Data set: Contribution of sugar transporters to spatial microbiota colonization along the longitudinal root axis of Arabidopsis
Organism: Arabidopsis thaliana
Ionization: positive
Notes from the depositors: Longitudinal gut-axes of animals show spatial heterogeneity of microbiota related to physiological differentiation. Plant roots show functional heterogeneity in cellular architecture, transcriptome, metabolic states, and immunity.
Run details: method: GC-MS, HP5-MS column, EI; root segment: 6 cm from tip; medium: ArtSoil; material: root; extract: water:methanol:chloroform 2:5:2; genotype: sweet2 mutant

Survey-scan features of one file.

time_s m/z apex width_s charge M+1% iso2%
666 216.1 5.0e4 2 1 24 6
666 215.1 4.2e4 2 - - -
666 245.1 4.2e4 2 1 23 8
666 69.0 4.0e4 2 - - -
666 117.0 3.1e4 2 1 12 11
666 139.1 2.9e4 2 1 10 27
666 127.0 1.9e4 3 1 16 -
666 213.1 1.9e4 2 - - -
666 129.0 1.5e4 2 - - -
666 109.1 1.1e4 2 - - -
667 143.0 4.5e4 2 1 14 24
667 125.1 1.9e4 2 - - -
667 111.1 1.9e4 2 1 13 -
667 231.1 1.8e4 2 1 18 10
667 229.1 1.1e4 2 1 24 -
669 174.1 1.1e4 2 1 17 12
673 176.1 1.2e4 2 1 18 9
674 217.1 1.7e4 2 - - -
674 117.0 1.1e4 3 1 16 21
675 232.1 2.2e5 2 1 22 9
675 218.1 4.1e4 2 1 23 10
675 100.1 3.5e4 2 1 15 7
675 202.1 1.9e4 2 1 22 26
675 188.1 1.8e4 2 - - -
675 73.1 1.3e5 3 1 11 -
676 258.1 2.7e4 2 1 25 12
676 156.1 2.6e5 2 1 14 5
676 230.1 2.1e4 2 1 22 -
680 174.1 1.5e5 2 1 20 9
680 304.1 4.7e4 2 1 29 15
680 86.0 1.2e4 2 - - -
683 173.1 5.6e4 2 1 18 6
683 155.1 4.0e4 2 - - -
683 159.1 2.0e4 2 1 16 8
683 83.0 1.9e4 2 - - -
683 229.2 1.8e4 2 1 23 -
683 245.1 1.8e4 2 1 23 9
683 157.0 1.5e4 2 1 17 -
683 231.1 1.5e4 2 1 20 8
683 111.1 1.3e4 2 1 15 25
683 97.1 4.2e4 2 1 10 19
683 117.0 2.9e4 2 1 11 11
683 213.1 1.4e4 2 1 22 -
683 115.1 1.2e4 2 - - -
683 143.0 1.2e4 2 - - -
684 314.1 1.2e4 2 1 34 17
686 66.0 1.4e4 206 - - -
688 263.2 1.0e5 2 1 23 6
688 278.2 1.7e4 2 1 23 7
690 239.0 2.4e4 1 1 24 11
690 342.2 1.2e4 2 1 31 19
697 221.1 2.6e4 2 1 26 16
697 207.0 1.1e4 2 1 22 17
701 217.1 1.7e4 2 1 21 11
707 363.1 1.8e4 2 1 21 7
707 130.0 1.1e4 3 - - -
707 383.2 2.1e4 2 1 28 10
708 148.1 2.0e5 2 1 18 -
708 133.0 1.7e4 2 - - -
708 174.1 7.9e4 2 1 15 6
722 342.2 4.3e4 2 1 33 17
722 239.0 3.0e4 2 1 21 13
731 246.1 1.3e5 2 1 21 9
731 128.1 2.6e4 2 - - -
731 156.1 2.2e4 2 1 20 17
731 230.1 1.3e4 2 1 24 14
741 174.1 1.1e4 2 - - -
743 117.0 1.3e4 2 - - -
743 257.2 1.3e4 2 1 20 -
750 355.1 1.2e4 2 - - -
760 132.1 1.6e4 2 - - -
760 116.1 2.6e4 2 - - -
760 231.1 2.2e4 2 1 24 14
760 141.1 1.7e4 2 1 18 12
760 188.1 1.2e4 2 - - -
769 103.0 1.4e4 3 1 13 -
769 217.1 1.3e4 3 1 24 -
771 173.1 1.1e4 2 1 18 14
775 277.2 2.3e4 2 1 22 -
775 292.2 1.0e4 2 1 25 8
778 97.1 1.7e4 2 1 14 21
781 100.1 3.9e4 2 - - -
781 113.0 1.1e4 2 - - -
782 73.0 1.1e5 2 1 9 -
782 103.0 1.2e4 2 1 16 -
782 204.1 1.0e5 1 1 20 8
782 217.1 1.0e5 1 1 20 9
782 333.2 2.5e4 2 1 34 16
782 191.1 2.2e4 1 1 18 10
782 129.0 1.7e4 1 - - -
782 189.0 1.6e4 1 1 21 -
782 133.0 1.1e4 2 - - -
784 221.1 1.1e4 2 1 24 17
795 133.0 1.7e4 2 - - -
795 203.1 1.7e4 2 - - -
795 243.1 1.3e4 2 1 26 16
795 217.1 1.7e5 2 - - -
795 73.1 1.5e5 2 1 10 -
795 205.1 8.4e4 2 1 22 16
795 319.2 7.4e4 2 1 29 14
795 103.0 7.1e4 2 1 10 6
795 307.2 5.1e4 2 1 27 13
795 129.0 4.6e4 2 - - -
795 218.1 4.5e4 2 - - -
795 189.1 3.4e4 2 - - -
795 204.1 3.2e4 2 - - -
795 219.1 1.8e4 2 1 20 28
795 191.1 1.7e4 2 1 19 11
795 277.1 1.4e4 2 - - -
795 332.1 1.2e4 2 - - -
795 156.0 1.0e4 3 - - -
796 117.0 2.7e4 2 1 16 11
796 171.0 1.4e4 2 1 17 8
796 101.0 1.4e4 3 - - -
796 130.0 1.2e4 3 - - -
796 155.0 4.0e4 2 - - -
796 186.1 3.9e4 2 1 14 -
796 128.0 2.4e4 3 - - -
796 146.1 1.3e4 3 - - -
806 117.1 1.9e4 3 1 15 -
806 116.0 1.0e4 2 - - -
811 217.1 2.3e4 3 - - -
811 333.1 1.3e4 2 1 36 17
811 103.0 1.3e4 3 - - -
811 292.1 1.2e4 2 1 33 19
811 205.1 2.1e4 2 1 22 -
812 357.1 1.3e4 2 1 28 18
812 299.1 1.5e4 2 1 26 -
813 156.1 2.5e5 2 1 15 5
813 155.1 1.3e5 2 - - -
813 126.0 1.7e4 3 - - -
813 229.1 1.5e4 2 - - -
813 145.1 1.3e4 2 - - -
813 100.0 1.2e4 2 - - -
813 114.0 1.1e4 2 - - -
814 245.1 7.3e4 2 1 23 10
814 203.1 3.0e4 2 - - -
814 131.0 2.8e4 3 - - -
814 128.1 2.2e4 2 - - -
814 347.2 1.8e4 2 1 34 17
814 227.1 1.3e4 2 - - -
814 139.1 1.3e4 2 - - -
814 73.1 1.8e5 3 1 13 -
814 133.0 1.7e4 4 - - -
814 257.1 1.2e4 2 - - -
814 129.0 1.2e4 3 - - -
814 217.1 2.9e5 2 1 25 10
814 232.1 3.0e4 2 1 26 10
814 191.1 1.8e4 2 1 23 14
814 305.1 1.7e4 1 1 30 17
815 450.2 2.3e4 1 1 42 21
821 295.1 1.8e4 1 1 30 13
831 334.2 1.0e4 2 1 35 18
838 204.1 1.3e4 2 1 22 11
840 73.1 6.5e4 3 - - -
841 273.1 8.3e4 2 1 23 11
841 347.1 1.9e4 2 1 32 19
841 375.1 1.8e4 2 1 30 20
841 363.2 1.7e4 2 1 34 17
841 211.0 1.1e4 2 1 14 20
845 117.0 1.8e4 3 - - -
845 285.2 1.7e4 2 1 24 7
846 224.1 1.2e4 2 1 22 8
846 118.1 1.8e4 3 - - -
846 209.1 1.6e4 2 1 19 -
857 73.1 1.6e5 2 1 10 -
857 173.0 1.1e5 2 1 15 6
857 157.0 8.1e4 2 1 14 7
857 129.0 2.8e4 2 - - -
857 246.1 1.6e4 2 - - -
857 117.0 1.4e4 2 - - -
857 290.1 1.3e4 2 1 32 14
857 231.1 1.2e4 2 - - -
857 89.0 1.2e4 2 - - -
857 316.1 6.7e4 2 1 23 11
857 245.1 4.4e4 2 - - -
857 133.0 1.6e4 3 - - -
857 103.0 1.1e4 3 - - -
866 228.1 1.4e4 2 1 24 7
870 173.1 1.9e4 2 1 17 -
870 157.0 1.3e4 3 1 16 -
872 217.1 3.2e4 2 1 21 -
872 103.0 2.8e4 3 1 11 -
872 307.1 2.3e4 2 1 28 14
875 275.1 1.2e4 2 1 31 -
875 217.1 3.5e4 3 1 22 30
875 205.1 2.1e4 2 1 22 -
876 73.1 1.4e5 2 1 10 -
876 187.1 2.8e4 1 - - -
876 189.1 2.3e4 2 - - -
876 261.1 1.6e4 2 - - -
876 146.1 1.2e4 2 - - -
876 331.2 9.5e4 2 1 31 18
876 188.1 3.6e4 2 - - -
876 100.0 2.5e4 2 - - -
876 243.1 2.5e4 2 1 25 28
876 431.2 2.5e4 2 1 43 25
876 446.2 2.3e4 2 1 44 22
876 201.1 1.4e4 2 - - -
876 171.1 1.4e4 2 - - -
876 316.1 1.1e4 2 - - -
876 103.0 2.2e4 3 - - -
877 307.1 1.9e4 2 1 34 15
878 518.3 1.2e4 2 1 45 28
881 191.1 1.6e4 2 1 20 -
885 216.1 2.4e4 2 - - -
885 319.2 1.1e6 2 1 30 15
885 205.1 7.9e5 2 1 20 11
885 73.1 7.2e5 2 1 9 -
885 147.1 6.2e5 3 1 16 10
885 160.1 4.2e5 2 1 18 6
885 217.1 3.5e5 2 1 22 10
885 103.0 1.6e5 2 1 10 17
885 157.0 1.4e5 2 1 18 9
885 129.0 1.3e5 2 - - -
885 117.0 1.1e5 2 1 11 9
885 229.1 1.0e5 2 - - -
885 204.1 9.3e4 2 - - -
885 189.1 8.7e4 2 - - -
885 133.0 8.6e4 2 1 16 9
885 191.1 4.8e4 2 1 19 10
885 307.1 4.7e4 2 1 28 14
885 291.1 4.4e4 2 1 32 20
885 231.1 4.1e4 2 - - -
885 305.1 4.1e4 2 - - -
885 89.0 3.8e4 2 1 10 8
885 277.1 3.6e4 2 - - -
885 131.0 3.5e4 3 - - -
885 364.2 3.4e4 2 - - -
885 201.1 3.3e4 2 - - -
885 130.0 3.0e4 2 - - -
885 274.1 2.7e4 2 - - -
885 262.1 2.6e4 2 1 26 11
885 233.1 2.2e4 2 - - -
885 190.1 2.1e4 2 - - -
885 163.0 2.0e4 2 1 18 10
885 221.1 1.9e4 2 1 25 15
885 306.1 1.8e4 2 - - -
885 143.0 1.7e4 2 1 19 -
885 100.0 1.7e4 2 - - -
885 365.2 1.6e4 2 - - -
885 101.0 1.6e4 2 - - -
885 234.1 1.5e4 2 1 28 9
885 232.1 1.4e4 2 - - -
885 177.0 1.3e4 2 1 20 13
885 203.1 1.3e4 2 - - -
885 244.1 1.3e4 2 - - -
885 300.1 1.3e4 2 1 28 -
885 374.2 1.3e4 2 1 32 -
885 278.1 1.2e4 2 - - -
885 172.1 1.2e4 2 - - -
885 269.1 1.1e4 2 - - -
885 376.2 1.1e4 2 1 36 16
885 173.0 1.1e4 2 - - -
885 102.1 1.1e4 2 - - -
885 230.1 3.1e4 2 - - -
885 246.1 1.3e4 2 - - -
885 114.0 1.1e4 2 - - -
888 174.1 1.6e4 2 - - -
894 204.1 1.8e4 2 - - -
894 319.1 1.6e5 2 1 29 14
894 73.1 1.4e5 2 1 10 -
894 205.1 1.2e5 2 1 20 -
894 160.1 5.3e4 2 1 21 6
894 217.1 5.2e4 2 - - -
894 103.0 4.4e4 2 1 11 11
894 129.0 2.5e4 2 - - -
894 157.0 2.3e4 2 1 18 13
894 133.0 2.2e4 2 - - -
894 117.0 1.9e4 3 1 15 17
894 229.1 1.6e4 2 - - -
895 189.0 1.4e4 2 - - -
897 218.1 2.6e4 2 - - -
920 217.1 1.6e4 2 - - -
920 204.1 4.6e4 2 1 24 9
920 191.1 2.4e4 2 1 20 9
931 117.0 1.3e4 3 - - -
933 292.1 3.9e4 2 1 29 14
933 217.1 2.8e4 2 1 24 17
933 319.1 2.7e4 2 1 30 19
933 205.1 2.3e4 2 1 21 -
933 305.1 1.7e4 2 1 32 -
933 333.1 1.3e4 2 - - -
933 103.0 1.3e4 3 1 12 -
938 313.3 6.1e5 2 1 25 7
938 117.0 5.4e5 2 1 10 4
938 73.1 3.3e5 2 1 10 -
938 132.0 2.9e5 2 - - -
938 75.0 2.5e5 2 1 8 8
938 129.0 2.1e5 2 1 14 -
938 145.1 1.8e5 2 1 13 -
938 131.0 8.5e4 2 - - -
938 201.1 5.9e4 2 1 17 6
938 133.0 5.9e4 2 - - -
938 328.3 5.7e4 2 1 29 8
938 69.1 4.5e4 2 - - -
938 285.2 3.5e4 2 1 25 6
938 269.2 3.3e4 2 1 25 27
938 83.1 3.0e4 2 - - -
938 116.0 2.7e4 2 - - -
938 97.1 2.6e4 2 - - -
938 95.1 2.6e4 2 - - -
938 187.1 2.3e4 2 - - -
938 185.1 2.1e4 2 1 18 -
938 81.1 2.0e4 2 - - -
938 98.1 2.0e4 2 - - -
938 159.1 2.0e4 2 1 17 7
938 243.1 1.9e4 2 1 24 9
938 143.0 1.9e4 2 1 19 -
938 67.1 1.7e4 2 - - -
938 134.0 1.6e4 2 - - -
938 171.0 1.5e4 2 1 19 -
938 71.1 1.4e4 2 - - -
938 72.1 1.4e4 2 - - -
938 61.0 1.3e4 2 1 9 8
938 105.0 1.3e4 2 - - -
938 229.1 1.3e4 2 - - -
938 111.1 1.3e4 2 - - -
938 257.2 1.3e4 2 1 29 11
938 84.1 1.2e4 2 - - -
938 89.0 1.1e4 2 - - -
938 109.1 1.1e4 2 - - -
960 258.1 7.7e4 2 1 22 7
960 73.1 6.5e4 9 - - -
960 159.0 3.1e4 2 1 15 5
960 243.1 2.1e4 2 1 20 8
960 129.0 1.2e4 2 - - -
963 218.1 1.7e4 6 - - -
965 103.0 1.3e4 7 - - -
966 205.1 1.3e4 6 - - -
966 217.1 4.4e4 5 - - -
966 361.2 2.6e4 2 1 33 19
967 204.1 2.9e4 3 - - -
974 217.1 1.2e5 2 1 20 9
974 305.1 1.2e5 2 1 30 15
974 73.1 9.6e4 2 1 9 -
974 191.1 6.4e4 2 1 19 11
974 318.1 6.2e4 2 - - -
974 204.1 2.5e4 3 - - -
974 133.0 1.5e4 2 - - -
974 129.0 1.5e4 2 - - -
974 103.0 1.3e4 2 1 15 -
975 265.1 2.8e4 2 1 28 17
975 319.2 2.8e4 2 - - -
975 432.2 1.2e4 2 - - -
975 320.1 1.2e4 2 - - -
975 221.1 1.4e4 3 1 26 16
976 355.1 1.5e4 2 1 36 26
986 319.1 1.1e4 2 1 33 16
1013 117.0 1.2e4 5 - - -
1018 333.1 1.5e4 2 1 31 18
1023 117.0 6.3e5 2 1 10 5
1023 73.1 3.7e5 2 1 11 -
1023 75.0 2.7e5 2 1 8 8
1023 83.1 3.8e4 2 - - -
1023 116.0 3.4e4 2 - - -
1023 98.1 2.6e4 2 - - -
1023 81.1 2.5e4 2 - - -
1023 67.1 1.9e4 2 - - -
1023 84.1 1.6e4 2 - - -
1023 72.1 1.5e4 2 - - -
1023 89.0 1.3e4 2 - - -
1023 99.1 1.1e4 2 - - -
1023 341.3 7.3e5 2 1 28 7
1023 132.0 3.7e5 2 - - -
1023 129.0 2.6e5 2 1 13 -
1023 145.0 2.5e5 2 1 14 -
1023 356.3 9.6e4 2 1 30 8
1023 131.0 9.4e4 2 - - -
1023 201.1 8.7e4 2 1 24 7
1023 133.0 8.0e4 2 - - -
1023 69.1 5.6e4 2 - - -
1023 313.2 4.6e4 2 1 26 -
1023 297.3 4.1e4 2 1 24 -
1023 97.1 3.5e4 2 - - -
1023 95.1 3.1e4 2 - - -
1023 185.1 3.0e4 2 1 17 -
1023 257.2 2.9e4 2 1 23 8
1023 187.1 2.8e4 2 - - -
1023 159.1 2.7e4 2 1 17 7
1023 71.1 2.2e4 2 - - -
1023 143.0 2.1e4 2 - - -
1023 134.0 2.1e4 2 - - -
1023 111.1 2.0e4 2 - - -
1023 171.1 1.8e4 2 1 15 -
1023 243.1 1.7e4 2 - - -
1023 85.1 1.5e4 2 - - -
1023 271.2 1.5e4 2 1 25 10
1023 109.1 1.4e4 2 - - -
1023 61.0 1.4e4 2 1 9 9
1023 105.0 1.2e4 2 - - -
1023 241.1 1.2e4 2 - - -
1023 70.1 1.2e4 2 - - -
1023 112.1 1.1e4 2 - - -
1023 215.1 1.1e4 2 - - -
1025 227.0 1.6e4 2 1 23 -
1025 315.1 1.2e4 2 1 30 29
1025 211.0 1.2e4 2 1 20 -
1026 299.1 2.0e4 2 1 28 16
1027 242.1 2.0e4 2 - - -
